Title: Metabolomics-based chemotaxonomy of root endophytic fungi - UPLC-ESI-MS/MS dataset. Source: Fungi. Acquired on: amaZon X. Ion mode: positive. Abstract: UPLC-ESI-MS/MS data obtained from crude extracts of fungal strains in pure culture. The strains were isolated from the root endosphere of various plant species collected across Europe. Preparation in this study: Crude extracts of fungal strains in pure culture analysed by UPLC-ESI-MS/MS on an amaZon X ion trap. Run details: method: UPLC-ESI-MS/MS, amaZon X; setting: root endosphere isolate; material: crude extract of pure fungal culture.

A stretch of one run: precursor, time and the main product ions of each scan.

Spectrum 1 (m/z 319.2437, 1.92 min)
MAJOR (above 50% of base peak): [301.1163	283.1032]
MODERATE (15-50%): [231.0258	267.0188	249.0839	265.0813	284.0981]
MINOR (below 15%): [302.1114	300.0403	216.9727]

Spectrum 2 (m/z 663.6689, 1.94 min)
MAJOR (above 50% of base peak): [607.3594	551.2589]
MODERATE (15-50%): [495.2692	552.2736]
MINOR (below 15%): [496.2446	608.2922	336.0764	551.4893	549.1691	372.2406]

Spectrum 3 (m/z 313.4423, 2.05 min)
MAJOR (above 50% of base peak): [297.0226	296.2948	296.0349	311.8970	121.0907	207.9284]
MODERATE (15-50%): [257.9599	239.2079	253.0553	228.0485]

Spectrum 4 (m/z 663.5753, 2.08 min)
MAJOR (above 50% of base peak): [551.2366	607.3065	608.2202]
MODERATE (15-50%): [549.2721	495.2138	552.3075]
MINOR (below 15%): [607.4496	609.2546	336.1745	496.4312]

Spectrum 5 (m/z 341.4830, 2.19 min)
MAJOR (above 50% of base peak): [322.7106]
MODERATE (15-50%): [324.0626	296.2891	149.0220	324.6818]
MINOR (below 15%): [328.9305	295.9905	319.8035	297.9336	249.3033]

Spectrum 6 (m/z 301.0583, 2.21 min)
MAJOR (above 50% of base peak): [283.0603]
MODERATE (15-50%): [227.1040]
MINOR (below 15%): [263.1860	265.1111	284.0284	280.9923	243.3028	226.8659	228.9906	168.8969]

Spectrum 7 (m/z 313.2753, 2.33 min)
MAJOR (above 50% of base peak): [296.3678	109.0040]
MODERATE (15-50%): [294.9291	237.2229	219.2090	200.0530	205.1471	276.2774	120.9593	281.2408]

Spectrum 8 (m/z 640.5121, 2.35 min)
MAJOR (above 50% of base peak): [196.0324	314.2124]
MODERATE (15-50%): [605.1764	184.0217	616.4590	550.0845	440.8657	450.0843	636.1169	214.1740]

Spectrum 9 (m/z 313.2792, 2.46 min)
MAJOR (above 50% of base peak): [296.2100	295.3220	297.0975	240.1469	135.1779	139.0218]
MODERATE (15-50%): [248.9594	123.0631	235.9281	257.2426]

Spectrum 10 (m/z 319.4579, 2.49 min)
MAJOR (above 50% of base peak): [301.1011	283.0551]
MODERATE (15-50%): [266.9745	230.9563]
MINOR (below 15%): [284.1529	231.1587	188.9528	302.1413	202.9915	257.0841]

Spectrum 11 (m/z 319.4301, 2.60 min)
MAJOR (above 50% of base peak): [301.0688	283.0698]
MODERATE (15-50%): [230.9915	284.0763]
MINOR (below 15%): [217.0724	275.0847	266.8994	300.1839	257.0600	189.0211]

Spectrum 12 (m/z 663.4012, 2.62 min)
MAJOR (above 50% of base peak): [551.2915	607.3260]
MODERATE (15-50%): [608.2679	495.2661	552.1984	549.2809]
MINOR (below 15%): [496.2549	337.1230	334.1784	336.1725]
